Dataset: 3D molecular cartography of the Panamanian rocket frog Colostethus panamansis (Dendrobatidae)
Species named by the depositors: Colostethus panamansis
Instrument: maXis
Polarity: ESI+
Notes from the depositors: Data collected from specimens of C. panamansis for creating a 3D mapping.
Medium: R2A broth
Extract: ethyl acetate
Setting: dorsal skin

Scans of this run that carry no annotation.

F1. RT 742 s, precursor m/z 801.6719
# Ion m/z,Int. [%]
376.378,100.0
412.360,37.0
377.382,21.2
414.358,9.2
413.364,7.8
378.386,2.3

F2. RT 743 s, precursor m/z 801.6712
# Ion m/z,Int. [%]
376.377,100.0
412.359,37.4
377.381,20.3
414.358,9.2
413.363,7.7
378.386,2.0

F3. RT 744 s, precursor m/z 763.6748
# Ion m/z,Int. [%]
374.361,100.0
376.376,21.7
375.364,20.2
412.362,3.8
377.380,2.7

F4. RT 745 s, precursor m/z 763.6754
# Ion m/z,Int. [%]
374.360,100.0
376.377,25.0
375.365,22.2
410.325,4.8
377.382,4.3
412.355,4.2
408.325,2.5

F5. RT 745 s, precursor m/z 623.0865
# Ion m/z,Int. [%]
540.092,100.0
558.104,44.7
478.065,43.7
394.031,32.2
456.057,19.9
414.038,18.9
476.069,17.4
416.035,16.7
332.007,13.3
541.100,12.6
290.969,11.1
479.063,10.2
458.051,8.7
352.019,7.3
333.328,7.0
330.004,6.9
334.002,6.4
396.032,6.3

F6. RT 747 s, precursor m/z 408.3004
# Ion m/z,Int. [%]
195.152,100.0
376.370,54.2
155.044,44.3
251.121,42.1
133.103,40.2
346.193,37.1
241.251,35.6
171.038,34.4
224.186,34.4
324.277,33.7
406.315,33.4
131.092,32.2
98.119,31.9
156.168,31.9
298.278,30.0
319.207,29.7
391.240,28.5
137.084,26.9

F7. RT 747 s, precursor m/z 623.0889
# Ion m/z,Int. [%]
540.089,100.0
478.063,54.5
558.104,30.8
476.069,25.9
394.029,23.1
414.039,19.8
416.040,19.2
456.058,17.2
376.377,15.4
332.003,11.9
334.001,11.8
458.060,11.4
541.101,9.4
540.037,9.0
352.013,8.4
289.988,8.3
245.969,7.1
274.973,6.5

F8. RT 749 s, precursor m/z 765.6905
# Ion m/z,Int. [%]
376.376,100.0
377.377,27.9
410.326,18.5
408.326,11.4
409.331,10.5
411.321,4.2
378.380,3.4

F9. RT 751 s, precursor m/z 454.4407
# Ion m/z,Int. [%]
101.086,100.0
102.106,20.4
102.088,7.5
239.183,7.3
98.085,5.2
100.118,4.5
109.118,4.1
104.131,3.6
410.464,3.5
155.161,3.4
135.137,3.1
245.149,3.0
293.237,3.0
378.230,3.0
109.986,2.9
269.096,2.9
162.056,2.8
253.177,2.8

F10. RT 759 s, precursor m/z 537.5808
# Ion m/z,Int. [%]
282.319,100.0
299.348,20.2
283.322,19.8
281.333,18.6
284.318,3.8
183.115,3.4
183.175,3.3
461.344,2.9
171.136,2.4
300.341,2.3
254.286,2.2
251.210,2.1
263.192,2.1

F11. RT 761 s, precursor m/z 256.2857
# Ion m/z,Int. [%]
102.107,100.0
212.159,79.3
210.138,30.4
207.176,29.6
95.099,25.9
228.259,25.5
120.075,24.6
103.106,24.4
125.075,23.8
154.110,23.6
215.163,21.4
139.099,21.0
195.055,18.9
122.097,18.6
230.188,18.0
116.122,17.8
172.192,17.8
130.137,17.6

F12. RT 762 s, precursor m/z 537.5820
# Ion m/z,Int. [%]
282.318,100.0
283.319,17.6
281.334,15.8
299.347,14.5
461.340,4.7
300.347,3.3
237.149,2.8
462.349,2.8
209.104,2.6
153.160,2.5
284.332,2.3
130.110,2.3
486.364,2.3
211.117,2.2
282.126,2.1
310.341,2.1

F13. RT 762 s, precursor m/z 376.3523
# Ion m/z,Int. [%]
149.128,100.0
374.355,72.1
150.134,35.4
359.356,32.2
235.253,27.3
374.302,27.2
138.117,23.2
196.981,20.0
181.066,19.8
115.021,18.5
167.168,18.5
163.106,17.6
149.087,17.3
105.049,16.7
374.278,16.7
357.350,16.0
164.174,15.8
240.148,15.6

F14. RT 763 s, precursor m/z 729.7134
# Ion m/z,Int. [%]
376.370,100.0
378.385,25.1
377.373,23.7
375.351,4.0
374.352,3.2

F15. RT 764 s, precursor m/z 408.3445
# Ion m/z,Int. [%]
250.213,100.0
266.205,44.9
178.143,38.1
374.352,31.8
206.179,30.1
251.214,16.2
248.190,14.2
164.127,13.0
108.057,9.5
365.264,8.5
127.039,7.1
267.213,6.9
364.269,6.8
361.314,6.7
122.078,6.5
161.158,6.4
406.332,6.4
206.141,6.3

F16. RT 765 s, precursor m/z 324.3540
# Ion m/z,Int. [%]
198.211,100.0
184.191,89.7
156.158,71.8
212.229,67.9
121.113,51.3
254.295,50.3
142.141,43.0
170.179,37.8
95.099,32.6
109.114,25.1
151.133,24.3
279.214,24.3
149.158,24.1
287.142,22.8
186.234,22.5
236.267,22.3
96.100,21.5
280.144,21.0

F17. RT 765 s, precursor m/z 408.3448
# Ion m/z,Int. [%]
250.210,100.0
266.207,28.4
178.142,28.0
192.164,18.4
150.110,14.7
164.124,11.3
206.179,10.7
108.053,9.2
251.214,8.5
248.197,7.2
362.210,6.7
267.217,6.0
220.190,5.8
267.094,5.7
136.093,5.5
374.353,5.2
138.069,4.6
206.144,4.5

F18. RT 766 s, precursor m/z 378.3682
# Ion m/z,Int. [%]
376.370,100.0
336.269,7.8
291.208,3.2
363.375,2.7
95.098,2.5
225.184,2.3
234.149,2.1
177.184,2.0

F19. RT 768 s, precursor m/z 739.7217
# Ion m/z,Int. [%]
336.370,100.0
319.342,80.5
388.371,77.5
212.228,46.9
354.384,39.7
376.368,39.5
301.325,30.6
228.226,29.6
337.371,26.6
355.367,26.2
109.117,21.5
320.340,18.8
175.170,14.8
156.159,14.3
237.249,13.7
95.097,12.8
97.111,12.5
211.192,12.5

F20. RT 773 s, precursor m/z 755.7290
# Ion m/z,Int. [%]
402.385,100.0
403.388,24.6
376.364,11.6
404.397,6.5
377.372,3.8

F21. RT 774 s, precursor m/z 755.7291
# Ion m/z,Int. [%]
402.384,100.0
403.387,23.5
376.365,10.1
404.395,5.9
377.368,2.9

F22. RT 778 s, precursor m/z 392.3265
# Ion m/z,Int. [%]
149.041,100.0
257.100,63.7
390.378,36.0
186.086,10.8
150.045,9.3
148.978,7.9
350.275,7.4
191.093,7.1
331.163,6.9
189.038,6.5
322.250,6.2
230.092,6.0
175.173,5.9
150.126,5.7
142.173,5.4
97.077,5.4
334.206,5.4
222.086,5.3

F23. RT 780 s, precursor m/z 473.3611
# Ion m/z,Int. [%]
361.234,100.0
305.168,41.3
362.240,37.3
306.173,28.4
471.424,18.6
249.094,16.2
412.330,16.0
418.301,11.9
417.292,9.8
404.396,8.9
413.325,8.8
319.342,6.9
471.387,5.7
370.215,5.5
403.313,5.3
269.152,4.9
207.133,4.4
411.210,4.4

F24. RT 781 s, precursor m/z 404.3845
# Ion m/z,Int. [%]
402.377,100.0
360.370,16.4
113.074,10.7
145.060,10.7
153.019,10.6
347.191,10.0
387.221,10.0
361.255,9.8
212.154,9.5
402.174,9.4
295.193,9.0
316.241,8.8
319.201,8.6
116.088,8.5
215.062,8.0
224.185,8.0
277.224,8.0
214.067,7.9

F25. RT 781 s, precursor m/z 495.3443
# Ion m/z,Int. [%]
376.359,100.0
493.393,56.2
304.107,53.1
237.137,40.7
111.053,40.3
435.133,39.0
493.275,37.2
451.317,36.6
381.168,33.8
133.102,33.1
252.970,33.1
436.242,33.1
360.215,32.8
192.090,32.1
195.159,32.1
401.256,31.7
137.150,31.0
378.292,30.7

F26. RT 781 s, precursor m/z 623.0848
# Ion m/z,Int. [%]
540.068,100.0
478.048,51.8
558.086,31.1
476.047,25.5
456.036,25.1
394.018,25.1
351.999,12.8
416.035,12.3
331.994,12.0
541.067,11.0
458.030,9.6
479.046,9.5
352.990,9.4
291.971,8.9
287.977,8.3
414.029,8.2
149.034,8.0
311.989,7.4

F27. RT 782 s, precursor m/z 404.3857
# Ion m/z,Int. [%]
402.385,100.0
360.362,17.2
402.336,14.6
285.167,10.9
137.019,10.6
185.079,10.4
256.086,9.6
147.013,8.7
261.092,8.5
146.043,8.4
402.269,8.3
108.097,8.1
132.121,7.5
289.161,7.5
330.229,7.5
249.067,7.4
186.060,7.2
344.241,7.2

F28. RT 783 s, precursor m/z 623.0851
# Ion m/z,Int. [%]
540.069,100.0
478.046,34.4
456.042,24.4
394.019,23.6
414.022,21.7
558.085,16.5
331.985,15.2
476.048,15.1
416.020,13.3
541.063,12.4
392.026,10.9
415.028,9.8
291.978,9.1
269.973,9.0
374.001,8.4
333.985,7.9
352.998,7.9
290.037,7.7

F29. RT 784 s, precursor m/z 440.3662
# Ion m/z,Int. [%]
404.393,100.0
405.402,16.6
166.086,5.0
406.399,4.7
297.097,4.7
438.353,4.3
175.055,4.2
266.172,4.2
174.050,3.8
179.084,3.8
165.014,3.6
168.073,3.6
173.094,3.6
175.128,3.6
197.099,3.6
306.147,3.6
269.038,3.5
382.212,3.5

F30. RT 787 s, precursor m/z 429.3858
# Ion m/z,Int. [%]
412.367,100.0
356.298,45.8
413.369,25.8
373.327,23.5
357.310,19.2
427.345,13.9
384.365,11.5
374.340,10.9
115.090,10.3
328.298,10.3
245.138,9.9
237.017,9.3
315.155,8.8
374.315,8.2
162.050,8.2
427.515,7.1
328.343,6.9
339.171,6.9

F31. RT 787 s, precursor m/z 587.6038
# Ion m/z,Int. [%]
587.610,100.0
374.345,10.4
585.531,9.9
181.175,8.7
165.069,8.0
435.135,8.0
255.121,7.4
455.241,7.3
392.154,7.2
99.002,7.0
235.136,6.9
507.244,6.9
267.116,6.8
547.328,6.7
234.011,6.6
275.175,6.4
292.012,6.3
191.198,6.2

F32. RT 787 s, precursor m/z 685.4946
# Ion m/z,Int. [%]
407.337,100.0
283.299,91.1
197.092,83.7
404.399,80.7
682.394,76.2
458.280,75.5
251.145,74.0
401.266,74.0
496.325,73.3
553.391,73.3
609.413,73.3
154.984,72.6
164.942,71.8
683.716,71.1
683.421,70.4
413.310,68.2
297.120,66.7
356.169,66.7

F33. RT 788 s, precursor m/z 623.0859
# Ion m/z,Int. [%]
540.065,100.0
558.076,47.7
394.016,27.6
476.053,25.3
478.038,24.4
352.001,20.9
456.038,19.7
414.015,16.9
289.976,13.7
496.063,11.1
245.966,11.1
287.982,9.8
331.986,9.8
126.007,9.7
374.002,9.4
396.003,9.1
290.959,8.7
124.013,7.7

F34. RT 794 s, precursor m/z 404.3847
# Ion m/z,Int. [%]
402.378,100.0
263.062,66.5
212.022,61.8
176.095,59.2
194.091,57.1
153.045,53.9
189.050,53.4
278.168,50.8
116.083,47.1
361.237,47.1
223.050,45.5
188.093,45.0
212.113,45.0
322.357,41.4
157.016,40.3
225.160,40.3
156.021,39.8
288.194,39.3

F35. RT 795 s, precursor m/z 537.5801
# Ion m/z,Int. [%]
282.311,100.0
283.315,23.1
299.338,16.4
281.331,13.4
299.366,7.6
123.131,4.3
123.092,4.2
250.139,4.2
327.142,3.9
238.146,3.7
300.343,3.6
381.333,3.6
153.044,3.4
118.103,3.3
116.028,3.3
346.078,3.1
376.194,3.1
389.072,3.1

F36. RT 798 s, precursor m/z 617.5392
# Ion m/z,Int. [%]
374.345,100.0
615.649,41.8
375.345,39.8
266.210,30.8
559.578,28.4
615.546,28.1
560.571,26.1
376.360,21.6
540.063,19.7
346.180,18.6
217.133,17.4
416.012,16.1
527.443,14.5
352.170,13.9
221.064,13.7
281.254,13.6
423.168,13.2
282.196,12.9

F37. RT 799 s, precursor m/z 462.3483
# Ion m/z,Int. [%]
404.393,100.0
405.399,34.2
191.097,11.2
404.261,9.1
119.097,7.1
327.129,6.8
256.093,6.7
404.482,6.3
217.058,6.2
331.219,6.0
460.246,5.6
406.328,5.6
196.062,5.4
188.076,5.3
183.082,5.1
391.163,5.1
195.122,5.1
338.379,5.0

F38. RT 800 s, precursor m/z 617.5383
# Ion m/z,Int. [%]
374.343,100.0
559.576,36.7
375.346,34.6
615.671,27.9
615.640,23.2
404.394,18.7
376.351,18.1
540.064,17.5
291.963,14.7
615.530,12.6
245.955,11.5
325.119,11.4
435.135,10.9
236.036,10.0
476.036,10.0
537.287,9.5
379.141,9.0
264.177,8.8

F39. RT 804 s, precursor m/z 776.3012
# Ion m/z,Int. [%]
355.109,100.0
299.095,46.5
223.087,35.5
359.067,34.8
371.145,28.3
285.043,26.4
356.109,19.8
373.127,18.5
357.109,17.0
429.138,16.6
225.069,14.4
360.072,11.6
341.057,10.6
303.057,9.9
300.098,9.9
372.146,9.6
224.092,8.7
301.093,8.0

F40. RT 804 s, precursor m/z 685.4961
# Ion m/z,Int. [%]
666.548,100.0
618.559,96.7
374.335,92.7
609.479,91.3
496.330,86.6
383.324,85.9
152.009,85.2
682.357,81.3
383.198,76.5
152.175,75.2
375.275,71.2
665.510,69.8
441.274,69.2
290.217,66.4
133.101,65.8
263.125,65.1
114.078,63.8
276.976,63.8

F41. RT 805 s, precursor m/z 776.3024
# Ion m/z,Int. [%]
355.109,100.0
299.095,57.4
359.069,43.8
223.088,35.1
371.143,29.4
356.111,29.1
285.041,19.9
429.134,17.2
300.095,16.5
225.067,15.6
167.074,14.6
360.069,13.7
357.106,13.1
373.127,12.5
372.145,11.1
430.137,9.2
341.054,8.2
297.117,8.1

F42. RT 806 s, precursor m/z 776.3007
# Ion m/z,Int. [%]
355.111,100.0
299.094,67.0
359.067,45.5
223.088,30.4
356.110,29.6
371.144,29.1
357.108,25.3
429.135,21.2
285.041,19.8
360.069,16.5
225.070,14.3
373.129,13.2
372.144,10.3
300.098,10.1
167.074,9.8
286.041,9.7
224.088,9.4
430.141,9.0

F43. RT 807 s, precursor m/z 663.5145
# Ion m/z,Int. [%]
495.323,100.0
551.388,62.1
552.393,35.0
608.460,31.2
607.459,30.9
496.321,27.8
439.254,21.4
384.179,12.4
440.259,10.7
553.375,9.7
383.184,7.4
496.126,7.2
189.027,7.0
126.916,6.8
661.579,6.8
486.196,6.7
114.102,6.4
497.333,6.3

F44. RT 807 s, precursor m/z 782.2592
# Ion m/z,Int. [%]
299.103,100.0
357.115,64.0
355.117,61.0
359.102,52.2
356.119,49.8
287.042,49.5
300.099,45.6
301.093,41.5
432.144,37.9
362.065,30.2
358.111,30.1
226.071,29.8
361.069,28.4
227.072,24.2
223.088,23.7
779.614,21.8
341.111,21.7
225.071,21.4

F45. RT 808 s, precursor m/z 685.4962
# Ion m/z,Int. [%]
497.324,100.0
553.395,98.6
496.330,97.2
552.382,76.4
666.534,61.5
619.566,50.4
665.521,50.4
440.253,49.0
618.576,46.9
620.566,46.9
359.261,44.5
609.461,41.3
617.544,41.0
137.147,40.3
495.323,38.9
664.513,37.9
203.091,36.4

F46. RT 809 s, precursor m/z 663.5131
# Ion m/z,Int. [%]
495.320,100.0
551.393,52.7
496.318,38.9
439.252,37.6
607.466,33.0
552.387,23.5
383.187,14.8
609.464,8.9
661.516,8.4
608.471,7.6
435.144,6.9
292.220,6.7
497.327,6.1
615.572,6.1
175.150,6.0
256.264,6.0
319.253,5.9
295.178,5.8

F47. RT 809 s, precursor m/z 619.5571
# Ion m/z,Int. [%]
617.558,100.0
540.066,99.1
376.359,84.1
266.202,73.2
374.342,54.2
558.077,29.6
267.208,26.0
377.372,22.2
458.035,19.2
478.044,18.6
456.038,18.2
394.015,13.4
617.401,13.2
374.004,12.5
331.992,11.8
253.130,11.7
476.045,11.6
559.581,10.8

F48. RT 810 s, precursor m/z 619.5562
# Ion m/z,Int. [%]
617.555,100.0
266.201,97.2
540.071,85.8
376.358,78.4
374.347,48.9
558.073,32.4
478.048,30.4
267.202,29.7
559.573,26.4
377.361,25.2
292.956,18.2
352.005,17.3
476.044,15.6
394.014,15.4
291.958,13.5
565.926,13.4
245.985,12.9
456.044,12.6

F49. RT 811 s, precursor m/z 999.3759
# Ion m/z,Int. [%]
355.108,100.0
359.068,55.5
371.141,54.6
299.097,48.4
356.109,43.1
429.138,42.4
372.144,25.5
357.107,24.4
430.136,22.9
445.171,22.2
223.090,21.7
373.142,19.5
167.074,18.1
285.042,15.3
361.067,13.0
297.116,12.7
239.124,11.8
360.071,10.3

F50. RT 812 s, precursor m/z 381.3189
# Ion m/z,Int. [%]
291.203,100.0
336.262,91.5
234.140,22.8
180.123,22.5
126.108,20.0
279.211,16.2
323.184,13.5
293.230,12.8
379.289,12.5
225.183,12.3
236.160,11.6
181.133,11.4
182.142,9.3
265.178,9.0
255.144,8.9
298.169,8.8
208.157,8.4
211.167,8.1

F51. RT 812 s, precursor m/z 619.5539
# Ion m/z,Int. [%]
376.359,100.0
266.200,88.4
617.560,62.4
540.067,45.8
478.048,24.6
374.348,24.4
267.206,23.0
559.585,20.0
377.370,16.9
617.507,12.7
476.048,11.7
558.076,10.9
416.025,10.8
331.991,9.9
374.315,8.4
378.368,7.8
195.122,7.7
309.163,7.6

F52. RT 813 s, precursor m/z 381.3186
# Ion m/z,Int. [%]
291.203,100.0
336.267,98.4
234.139,63.2
337.264,34.6
112.086,19.5
225.183,18.7
263.194,18.2
322.243,17.9
236.158,16.9
279.194,14.9
293.223,13.9
235.150,13.6
194.114,13.5
182.139,13.3
178.103,12.4
133.116,12.3
263.226,12.3
279.220,11.8

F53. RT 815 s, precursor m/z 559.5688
# Ion m/z,Int. [%]
237.139,100.0
502.474,91.1
173.101,73.4
226.208,66.7
435.132,66.2
149.144,55.7
105.001,53.7
340.285,53.7
311.178,53.1
517.282,52.6
203.055,51.6
333.263,51.1
307.196,50.0
217.139,47.9
306.091,46.4
151.161,45.9
251.058,45.3
172.054,44.8

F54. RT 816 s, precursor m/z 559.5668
# Ion m/z,Int. [%]
226.207,100.0
557.498,99.0
125.939,65.9
283.140,49.8
506.180,47.8
227.203,47.3
307.156,47.3
155.128,46.8
453.236,45.9
499.418,44.4
147.023,43.4
277.033,42.0
123.054,41.5
223.165,41.0
543.413,39.0
215.153,38.5
455.186,38.5
282.126,37.6

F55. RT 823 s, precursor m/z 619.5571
# Ion m/z,Int. [%]
266.203,100.0
376.360,68.8
540.069,53.2
617.566,30.4
558.072,19.1
478.039,19.0
414.034,13.1
559.592,12.7
476.046,12.4
331.982,12.2
617.464,9.8
126.006,9.4
456.039,9.2
617.503,9.0
208.076,8.7
560.580,8.5
210.074,8.1
616.649,8.0

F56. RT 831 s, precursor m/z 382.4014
# Ion m/z,Int. [%]
336.264,100.0
291.204,80.5
234.140,46.6
292.208,30.0
337.270,27.4
279.200,23.8
149.152,20.4
114.107,19.5
119.096,19.4
112.089,18.0
206.138,16.9
182.136,15.8
280.199,14.4
126.106,14.3
322.252,13.9
95.098,13.1
107.097,13.0
121.121,13.0

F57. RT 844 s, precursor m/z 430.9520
# Ion m/z,Int. [%]
158.981,100.0
226.977,50.5
161.034,14.2
429.314,11.0
429.254,9.5
222.037,8.4
98.934,7.7
155.095,7.3
100.929,7.0
137.084,6.9
429.377,6.8
309.316,6.5
221.183,6.4
249.191,6.4
185.978,6.3
381.116,5.8
123.060,5.5
159.991,5.5

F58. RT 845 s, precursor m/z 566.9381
# Ion m/z,Int. [%]
226.980,100.0
158.980,39.3
248.017,12.1
282.317,8.4
311.353,5.5
564.364,5.2
181.182,5.1
206.915,4.9
362.971,4.8
292.990,4.7
429.046,4.5
361.164,4.5
206.115,4.4
259.034,4.4
237.042,4.3
154.962,4.2
363.190,4.2
280.046,4.2

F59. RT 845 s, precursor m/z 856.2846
# Ion m/z,Int. [%]
226.979,100.0
216.949,37.7
158.982,34.5
356.108,31.5
377.295,27.3
242.951,24.7
344.904,24.2
355.111,23.7
191.160,20.8
342.058,20.5
162.069,20.3
285.035,19.2
300.101,19.0
361.059,18.2
486.921,17.1
131.021,16.6
342.916,15.9
362.966,15.6

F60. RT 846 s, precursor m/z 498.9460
# Ion m/z,Int. [%]
158.984,100.0
226.979,73.3
248.019,12.1
222.036,6.4
159.991,6.1
437.254,5.2
104.997,5.1
451.319,4.3
131.019,4.2
138.184,4.1
228.990,3.9
177.070,3.8
230.070,3.8
174.076,3.6
197.102,3.6
222.147,3.5
315.095,3.4
227.135,3.4

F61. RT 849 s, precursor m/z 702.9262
# Ion m/z,Int. [%]
226.977,100.0
158.983,22.0
362.971,10.9
430.965,6.4
294.971,4.8
227.979,4.4

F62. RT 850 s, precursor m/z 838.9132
# Ion m/z,Int. [%]
226.980,100.0
362.970,46.1
430.967,35.9
294.975,11.1
498.963,10.8
158.981,5.9
566.962,5.2
227.983,5.2
634.971,2.1

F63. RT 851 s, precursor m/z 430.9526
# Ion m/z,Int. [%]
158.983,100.0
226.979,75.7
387.246,6.3
182.149,6.0
227.975,5.7
137.088,4.6
360.166,4.6
413.212,4.0
429.283,3.9
341.133,3.7
389.195,3.7
211.102,3.6
390.205,3.6
136.127,3.5
428.245,3.3
386.279,3.2
416.328,3.2
242.130,3.1

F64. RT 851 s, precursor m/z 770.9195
# Ion m/z,Int. [%]
226.977,100.0
362.969,21.2
430.966,14.2
158.981,13.8
294.972,5.4
227.983,3.7
498.958,3.3
228.985,2.0

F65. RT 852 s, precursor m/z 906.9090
# Ion m/z,Int. [%]
226.979,100.0
430.965,57.1
362.969,50.1
498.959,15.1
294.973,11.9
158.981,9.1
566.954,7.1
634.951,6.3
363.975,4.9
431.970,4.5
702.943,3.1
432.969,3.0
500.969,2.1

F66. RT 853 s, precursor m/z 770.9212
# Ion m/z,Int. [%]
226.978,100.0
362.971,18.7
158.982,13.3
430.961,12.9
294.971,6.7
227.986,2.8

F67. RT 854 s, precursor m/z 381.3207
# Ion m/z,Int. [%]
291.205,100.0
336.267,91.6
234.141,50.0
180.122,21.8
126.107,21.7
279.201,19.1
225.187,15.4
206.141,15.1
112.088,14.4
292.212,14.2
337.271,13.5
236.157,13.2
263.167,9.4
322.252,8.9
178.108,8.8
306.255,7.5
293.223,6.2
235.141,5.3

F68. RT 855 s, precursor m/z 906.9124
# Ion m/z,Int. [%]
226.979,100.0
362.966,79.6
430.971,60.9
498.975,23.5
294.971,19.5
158.982,14.9
200.972,13.5
242.955,12.3
279.091,9.1
261.193,8.7
232.919,8.7
188.034,8.6
140.082,8.5
363.982,8.5
564.133,8.5
264.885,8.4
197.066,8.2
567.257,8.2

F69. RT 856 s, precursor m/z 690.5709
# Ion m/z,Int. [%]
549.551,100.0
551.564,42.9
550.554,33.3
95.095,9.5
552.576,7.3
226.973,7.2
270.268,7.1
237.246,5.6
280.302,5.5
239.260,5.2
174.057,4.5
349.122,4.2
313.316,4.1
135.138,3.6
111.132,3.5
424.042,3.5
442.187,3.5
314.311,3.4

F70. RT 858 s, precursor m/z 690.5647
# Ion m/z,Int. [%]
549.552,100.0
550.560,21.0
551.565,20.2
239.269,16.2
552.566,6.1
121.118,5.8
177.133,4.9
311.290,4.5
237.249,4.4
226.144,3.7
313.309,3.2
280.301,3.1
125.144,2.9
360.199,2.8
164.946,2.8
95.095,2.8
198.095,2.7
206.123,2.7

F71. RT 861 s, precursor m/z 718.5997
# Ion m/z,Int. [%]
575.576,100.0
577.588,86.4
576.590,42.3
578.597,41.6
121.118,11.6
164.028,11.4
265.274,11.3
579.598,11.1
308.327,10.5
237.244,9.8
117.980,9.2
240.267,8.1
280.299,8.1
151.175,7.9
631.402,7.8
163.058,7.8
333.286,7.7
392.082,7.2

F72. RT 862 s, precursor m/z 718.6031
# Ion m/z,Int. [%]
577.589,100.0
575.578,91.1
576.574,56.5
578.589,36.0
265.281,19.8
121.111,17.1
440.224,13.2
579.582,10.6
266.287,10.3
219.236,10.2
372.757,8.3
165.181,8.0
184.081,8.0
274.889,7.8
222.141,7.7
95.096,7.6
97.114,7.6
308.121,7.5

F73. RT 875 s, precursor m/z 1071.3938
# Ion m/z,Int. [%]
243.057,100.0
405.129,23.3
567.198,14.6
225.046,13.3
244.059,10.0
97.040,9.7
261.065,9.7
406.134,7.2
729.269,7.2
715.385,7.1
126.887,6.4
898.480,6.4
874.189,6.3
578.833,6.2
930.296,6.2
626.125,6.0
678.934,6.0
325.147,5.8

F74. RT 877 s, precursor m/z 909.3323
# Ion m/z,Int. [%]
243.056,100.0
225.044,17.3
405.126,15.8
145.066,13.3
195.025,9.1
430.237,7.6
560.339,7.3
567.191,6.3
584.222,5.9
733.090,5.7
589.159,5.4
611.082,5.3
653.054,5.3
271.104,5.2
635.748,5.2
755.278,5.2
98.998,5.2
261.058,5.2
